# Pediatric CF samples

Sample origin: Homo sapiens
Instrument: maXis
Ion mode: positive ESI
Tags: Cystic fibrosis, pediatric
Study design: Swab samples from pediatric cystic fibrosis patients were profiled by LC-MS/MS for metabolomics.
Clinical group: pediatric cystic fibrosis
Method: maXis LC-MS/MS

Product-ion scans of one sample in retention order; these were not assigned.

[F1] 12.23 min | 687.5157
121.1036, 71
255.2305, 86
283.2616, 112
297.2781, 82
311.2925, 120
345.1971, 87
403.2417, 999
404.2443, 179
685.5381, 120
687.5142, 478

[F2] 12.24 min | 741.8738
99.0795, 194
175.1363, 344
226.9533, 283
229.1579, 195
233.1754, 198
283.2645, 257
397.3799, 204
467.3033, 260
738.6307, 238
739.6034, 999

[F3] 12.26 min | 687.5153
283.2643, 170
297.2725, 84
375.2072, 98
403.2440, 999
404.2529, 141
431.2887, 86
667.4589, 172
685.5032, 174
685.5422, 116
687.5106, 567

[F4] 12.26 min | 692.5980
255.2301, 999
256.2351, 176
283.2609, 291
284.2588, 80
297.2784, 221
298.2932, 79
383.2144, 132
409.2767, 101
667.4564, 74
689.5198, 151

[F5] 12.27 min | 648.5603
255.2314, 110
283.2644, 49
337.1019, 999
338.1085, 107

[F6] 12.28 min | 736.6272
133.0850, 67
191.1058, 48
221.1345, 47
255.2311, 999
256.2360, 130
283.2624, 214
284.2661, 57
297.2813, 126
453.2941, 191
736.6254, 131

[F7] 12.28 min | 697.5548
135.1145, 83
384.2294, 78
385.2379, 135
387.2495, 142
401.2281, 119
415.2789, 88
631.4630, 184
695.4751, 128
695.5781, 394
697.5605, 999

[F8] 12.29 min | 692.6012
255.2297, 999
256.2357, 248
283.2609, 398
297.2815, 174
298.2814, 62
383.2154, 81
667.7896, 152
668.4485, 69
689.5098, 60
690.5613, 60

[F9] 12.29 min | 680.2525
283.2618, 54
337.1027, 480
338.1050, 78
365.1349, 999
366.1414, 243

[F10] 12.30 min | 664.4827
117.0903, 747
175.1317, 654
186.1222, 568
233.1715, 711
291.2167, 471
389.2509, 681
447.2914, 999
505.3340, 817
563.3743, 764
621.4172, 537

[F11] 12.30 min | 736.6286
158.9690, 46
226.9524, 45
255.2305, 999
256.2345, 193
283.2605, 80
311.2919, 46
453.2970, 88
736.6237, 53

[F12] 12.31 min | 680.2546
283.2626, 95
337.1038, 568
338.1040, 85
365.1343, 999
366.1375, 232
397.2741, 58

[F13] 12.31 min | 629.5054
233.0733, 241
283.2616, 999
284.2680, 201
307.2555, 183
343.2205, 179
345.2023, 169
345.2400, 927
346.2416, 300
627.4841, 172
629.5077, 645

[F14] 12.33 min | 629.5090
233.0776, 171
283.2632, 828
284.2647, 125
319.1876, 262
343.2233, 279
345.1955, 127
345.2380, 999
346.2429, 301
627.4657, 146
629.5109, 542

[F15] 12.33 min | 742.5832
175.1304, 131
307.2612, 147
309.2932, 116
351.2082, 112
401.2261, 114
563.3685, 113
690.9671, 117
739.5975, 292
740.6024, 364
742.5833, 999

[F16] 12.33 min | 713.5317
133.1042, 123
217.1199, 111
401.2309, 484
402.2330, 210
403.2440, 161
427.2346, 139
710.5158, 166
711.5148, 158
711.5626, 218
713.5253, 999

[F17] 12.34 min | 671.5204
387.2490, 999
388.2525, 314
389.2453, 56
555.4273, 93
667.7874, 224
668.1221, 218
668.4589, 134
668.8056, 53
669.4880, 53
671.5204, 565

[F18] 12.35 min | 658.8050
117.0897, 193
175.1304, 295
283.2611, 220
309.2774, 999
310.2800, 284
311.2901, 341
389.2458, 216
447.2901, 266
655.5248, 297
656.5084, 400

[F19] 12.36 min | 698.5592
203.1785, 165
283.2563, 188
309.2791, 309
310.2771, 161
387.2534, 548
413.2609, 171
695.5267, 498
696.5486, 199
696.6007, 200
698.5574, 999

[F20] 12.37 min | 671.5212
387.2499, 999
388.2546, 216
667.7832, 83
668.1163, 175
668.4558, 148
669.5112, 44
671.5201, 427

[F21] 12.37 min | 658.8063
117.0917, 216
157.1199, 223
175.1338, 277
233.1751, 193
309.2782, 999
310.2801, 273
311.2911, 249
447.2910, 200
655.5248, 255
656.5204, 313

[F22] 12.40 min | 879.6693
151.1126, 198
308.2625, 166
311.2927, 999
365.1232, 147
438.7910, 187
621.4197, 191
737.5026, 172
876.7059, 334
877.7191, 277
879.6722, 429

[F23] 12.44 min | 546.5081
216.9354, 41
227.1982, 79
255.2370, 49
283.2614, 999
284.2671, 289
337.1071, 68

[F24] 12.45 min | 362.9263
90.9786, 215
105.0320, 741
158.9599, 249
159.9679, 170
163.0738, 999
163.1851, 139
164.0808, 236
243.0995, 231
307.1241, 165
361.1667, 143

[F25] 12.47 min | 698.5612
253.0711, 115
413.2624, 127
560.4952, 114
631.4663, 109
636.5049, 92
695.5264, 187
695.5674, 233
696.5273, 136
696.5824, 219
698.5628, 999

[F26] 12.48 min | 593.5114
87.0464, 15
105.0692, 16
149.0431, 15
242.2183, 17
252.7804, 16
283.2656, 33
284.2643, 35
365.1352, 17
591.4885, 23
593.5116, 999

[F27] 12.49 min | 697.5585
133.0886, 56
255.2313, 51
256.2337, 72
411.2461, 55
560.5016, 48
694.5522, 42
694.6067, 49
695.5188, 126
695.5759, 277
697.5576, 999

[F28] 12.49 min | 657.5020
215.1474, 165
283.2623, 270
309.2751, 918
311.2920, 413
317.1719, 214
389.2528, 180
653.5317, 185
654.5364, 678
655.5265, 835
657.5085, 999

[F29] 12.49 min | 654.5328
283.2637, 83
309.2759, 51
337.1031, 999
338.1098, 368
339.1154, 86
369.2415, 69
371.2590, 121
651.5543, 256
652.5568, 92
654.5331, 354

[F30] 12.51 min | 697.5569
255.2315, 71
256.2310, 65
283.2625, 79
307.2599, 76
411.2547, 46
415.2731, 56
635.5062, 69
695.5259, 164
695.5732, 223
697.5568, 999

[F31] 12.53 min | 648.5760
255.2304, 380
256.2349, 72
283.2625, 99
337.1028, 999
338.1090, 124
646.5076, 42

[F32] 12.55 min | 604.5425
119.0858, 154
121.1042, 103
149.1295, 126
243.0975, 129
255.2317, 999
256.2295, 148
261.1013, 103
283.2598, 411
365.1272, 205
457.3598, 130

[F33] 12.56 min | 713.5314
147.1394, 115
217.1202, 131
401.2268, 999
455.3158, 144
501.4108, 122
563.3917, 126
643.5799, 115
710.5853, 165
711.5637, 338
713.5283, 579

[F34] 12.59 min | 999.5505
337.1035, 999
338.1062, 229
685.4360, 135
686.4434, 41

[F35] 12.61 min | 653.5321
151.1097, 41
195.1032, 41
256.2347, 55
317.1711, 70
337.1035, 918
338.1060, 266
339.1122, 47
651.5526, 198
653.5290, 999

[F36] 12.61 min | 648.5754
255.2304, 999
256.2354, 156
283.2598, 130
297.2760, 45
337.1036, 840
338.1040, 94
383.3144, 49
577.4455, 98
578.4454, 93
579.4443, 46

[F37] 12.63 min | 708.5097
365.1338, 841
366.1387, 204
495.2654, 628
551.3259, 887
552.3353, 260
607.3891, 999
608.3888, 444
663.4495, 952
664.4541, 268
705.5654, 216

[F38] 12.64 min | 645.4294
255.2302, 899
283.2618, 254
319.1889, 72
377.2707, 110
383.3141, 165
405.2941, 114
433.3297, 81
577.4420, 999
578.4437, 467
579.4528, 77

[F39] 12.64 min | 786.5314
123.0933, 53
124.0854, 999
125.0860, 121
184.0736, 51
233.0790, 107
307.2655, 83
308.2654, 42
783.5850, 75

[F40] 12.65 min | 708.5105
365.1341, 597
366.1382, 216
495.2662, 563
496.2685, 145
551.3258, 999
552.3286, 183
607.3892, 894
608.3929, 418
663.4519, 559
664.4578, 327

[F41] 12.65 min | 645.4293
255.2318, 490
283.2599, 141
319.1845, 158
355.2847, 176
377.2683, 155
383.3169, 157
405.2965, 108
411.3436, 119
577.4451, 999
578.4448, 543

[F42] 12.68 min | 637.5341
225.1110, 105
283.2602, 90
284.2713, 97
325.2058, 111
337.1006, 107
554.4834, 78
577.4423, 161
578.4442, 125
635.5197, 392
637.5344, 999

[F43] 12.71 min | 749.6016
87.0910, 173
121.1028, 157
135.1133, 155
213.1674, 178
283.2565, 236
284.2604, 243
311.2954, 999
312.3055, 163
467.2971, 163
747.5974, 449

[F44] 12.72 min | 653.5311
283.2632, 55
307.2038, 59
337.1038, 999
338.1041, 219
651.4460, 45
651.5517, 236
653.5294, 725

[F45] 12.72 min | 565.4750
135.1020, 82
173.1364, 88
282.2763, 84
284.2939, 136
295.2055, 77
296.2038, 119
549.5314, 74
563.3791, 77
563.5056, 77
565.4730, 999

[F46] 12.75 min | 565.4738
111.0916, 80
147.1195, 87
151.1479, 67
158.9686, 70
262.2520, 118
278.2379, 83
295.1945, 80
299.3104, 68
563.4475, 93
565.4795, 999

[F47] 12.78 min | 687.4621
233.1750, 111
380.2488, 92
389.2518, 111
447.2921, 80
505.3337, 78
621.4150, 98
679.4704, 84
680.4535, 77
685.4345, 999
687.4642, 304

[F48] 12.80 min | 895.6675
193.1197, 181
283.2613, 826
337.0987, 999
338.1065, 437
573.4221, 168
892.6992, 163
892.7323, 156
893.6417, 171
893.6976, 228
895.6798, 461

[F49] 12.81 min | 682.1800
117.0906, 141
175.1323, 199
233.1754, 212
337.1025, 453
365.1342, 999
366.1378, 436
505.3304, 190
607.3913, 215
663.4561, 348
679.4575, 155

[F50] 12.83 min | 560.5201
147.1132, 106
199.1463, 98
227.1794, 82
245.1523, 175
255.2290, 999
256.2333, 145
282.2706, 76
283.2646, 408
325.2086, 87
557.4484, 115

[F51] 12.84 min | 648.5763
255.2303, 422
256.2338, 111
283.2616, 65
309.2806, 55
337.1040, 999
338.1038, 103
577.4423, 57
578.4393, 59

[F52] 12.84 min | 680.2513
117.0913, 86
175.1314, 66
337.1031, 390
338.1043, 81
365.1342, 999
366.1385, 201
389.2477, 71
495.2631, 123
551.3257, 106
607.3953, 134

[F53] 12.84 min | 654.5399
183.1026, 65
307.2597, 89
317.1718, 163
337.1037, 999
338.1045, 341
339.1065, 72
367.2262, 59
371.2643, 68
651.5453, 136
652.5654, 74

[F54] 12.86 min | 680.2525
117.0917, 80
175.1329, 128
337.1026, 527
365.1353, 999
366.1372, 204
495.2639, 80
505.3321, 88
563.3794, 88
607.3867, 83
663.4558, 95

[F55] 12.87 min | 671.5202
151.1491, 114
309.2735, 150
361.2390, 113
370.3742, 111
385.2290, 132
387.2493, 999
388.2505, 145
601.4342, 146
669.4987, 284
671.5177, 550

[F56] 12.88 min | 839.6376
109.0997, 213
119.0827, 136
175.1322, 220
216.9229, 279
226.9544, 144
311.2864, 263
835.7155, 300
836.7208, 219
837.6412, 513
839.6359, 999

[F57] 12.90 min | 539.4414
120.0580, 52
147.1157, 48
161.0977, 47
177.0888, 52
227.1403, 999
228.1416, 99
282.2735, 94
337.1007, 59
524.4081, 59
539.4415, 394

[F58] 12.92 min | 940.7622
113.1283, 89
151.1079, 88
165.1269, 118
199.1479, 100
216.9279, 111
283.2624, 999
284.2648, 181
407.3252, 94
937.6985, 222
940.7676, 507

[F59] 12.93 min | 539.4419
227.1391, 999
228.1447, 113
282.2809, 57
539.4415, 475

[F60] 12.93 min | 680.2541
157.1227, 92
175.1314, 88
337.1021, 484
338.1034, 122
365.1346, 999
366.1382, 250
447.2900, 114
505.3322, 136
563.3757, 78
621.4176, 86

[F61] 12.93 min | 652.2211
255.2326, 73
337.1022, 999
338.1069, 234

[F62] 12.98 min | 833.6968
117.0903, 99
233.1727, 102
311.2926, 504
547.4057, 139
548.4254, 107
549.4261, 566
550.4391, 289
830.6599, 159
831.6808, 517
833.6962, 999

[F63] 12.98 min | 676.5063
226.9554, 44
337.1024, 486
338.1058, 53
365.1345, 999
366.1386, 94
395.2535, 43
447.3000, 43
505.3384, 53
673.5380, 113
674.5291, 74

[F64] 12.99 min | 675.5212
117.0925, 78
175.1332, 70
233.1705, 73
337.1020, 431
361.2312, 214
363.2696, 79
365.1349, 999
447.2980, 89
673.5325, 176
675.5201, 249

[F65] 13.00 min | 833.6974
147.1153, 113
173.1352, 121
309.2780, 131
311.2880, 253
547.4133, 126
549.4269, 328
550.4285, 165
621.4160, 78
831.6830, 314
833.6935, 999

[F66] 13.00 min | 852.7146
95.0816, 117
175.1328, 140
199.1441, 110
226.9480, 190
283.2632, 999
284.2606, 163
337.1052, 136
565.4217, 106
849.6932, 174
850.7055, 109

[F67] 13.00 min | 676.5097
175.1331, 45
233.1717, 54
337.1045, 407
338.1092, 41
363.2651, 54
365.1353, 999
366.1394, 119
673.5372, 81
674.5471, 60

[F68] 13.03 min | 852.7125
117.0899, 106
158.9625, 105
175.1453, 112
177.1124, 104
283.2617, 999
337.1020, 119
565.4272, 102
849.6970, 152
850.7048, 151
852.7163, 202

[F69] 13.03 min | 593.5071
200.9487, 47
221.1134, 47
226.9432, 52
283.1644, 48
284.2754, 46
310.3348, 53
376.2149, 54
590.5084, 49
591.4871, 195
593.5071, 999

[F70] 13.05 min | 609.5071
107.0862, 32
119.0803, 31
162.1350, 35
243.1803, 31
267.1499, 66
329.2339, 37
337.1056, 41
365.1276, 34
607.5243, 265
609.5056, 999

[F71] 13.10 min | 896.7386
117.0905, 63
133.0827, 105
283.2609, 999
284.2680, 300
309.2030, 75
315.2877, 76
337.1113, 64
893.7209, 115
894.7561, 65
896.7403, 345

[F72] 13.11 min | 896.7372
117.0894, 130
177.1111, 123
183.2105, 103
189.1630, 90
226.9520, 90
283.2619, 999
284.2626, 224
327.2837, 104
894.6990, 86
896.7351, 547

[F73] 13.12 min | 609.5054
133.1003, 75
158.9619, 61
200.9471, 42
256.2328, 135
307.2754, 43
337.0976, 61
377.2495, 57
607.4639, 81
607.5260, 242
609.5056, 999

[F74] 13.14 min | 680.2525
337.1029, 474
338.1065, 58
365.1339, 999
366.1382, 253

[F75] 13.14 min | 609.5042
94.0697, 99
158.9606, 145
267.1622, 120
282.2708, 93
299.1967, 97
325.2090, 117
337.1057, 285
607.4703, 151
607.5269, 537
609.5070, 999

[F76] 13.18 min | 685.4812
117.0899, 865
175.1321, 970
233.1731, 647
291.2184, 544
389.2508, 527
447.2917, 669
467.3075, 477
505.3345, 745
621.4202, 999
679.4711, 545

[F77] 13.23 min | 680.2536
337.1032, 626
338.1076, 107
365.1350, 999
366.1381, 278

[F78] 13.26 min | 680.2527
337.1031, 542
338.1078, 130
365.1344, 999
366.1391, 191
367.1371, 42

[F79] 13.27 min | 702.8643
155.0134, 91
158.9644, 184
184.0731, 515
226.9506, 999
325.2654, 115
337.2703, 181
339.2858, 155
362.9233, 314
365.1373, 369
430.9163, 125

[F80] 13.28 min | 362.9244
90.9781, 61
91.9810, 59
105.0333, 999
106.0356, 166
160.0862, 64
163.0756, 184
164.9120, 61
180.0985, 54
237.0968, 58
303.1262, 54

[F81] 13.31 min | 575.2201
90.9767, 74
260.1079, 69
261.1062, 327
262.1165, 201
306.8579, 74
337.1030, 999
337.3003, 78
353.9250, 78
365.1358, 999
366.1340, 152

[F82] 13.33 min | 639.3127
206.9666, 70
250.2590, 66
269.1277, 69
294.1716, 60
325.1983, 999
326.7563, 68
337.1018, 419
338.1036, 131
461.5508, 71
487.7578, 63

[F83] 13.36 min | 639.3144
236.9491, 105
325.1987, 867
330.8826, 96
337.1018, 999
338.1013, 109
353.4290, 120
494.8709, 73
546.8549, 71
590.7287, 77
605.7280, 76

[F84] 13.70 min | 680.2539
337.1044, 777
338.1075, 191
365.1330, 999
366.1415, 235
425.0377, 44
482.7505, 43
482.7899, 44
512.7592, 48
580.8975, 45
643.6525, 53

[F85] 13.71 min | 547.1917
309.2451, 89
337.1033, 999
338.1079, 260
372.4612, 66
418.0933, 65
463.4100, 108
489.9392, 78
508.9791, 229
520.4794, 92
528.9521, 68

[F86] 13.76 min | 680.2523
106.0354, 60
337.1032, 580
338.1070, 232
365.1327, 999
366.1355, 322
367.1321, 42
469.0404, 40
479.7685, 44
534.9296, 43
585.6638, 45

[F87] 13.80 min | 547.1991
133.9673, 73
201.0146, 65
233.0792, 126
311.0755, 97
337.1057, 999
338.1092, 267
357.2697, 94
454.9514, 71
458.9287, 66
494.0974, 71

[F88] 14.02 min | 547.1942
149.0580, 65
233.0803, 128
256.8675, 55
337.1008, 999
338.1064, 291
339.1031, 51
346.7609, 67
370.9362, 53
452.7783, 62
499.8323, 57
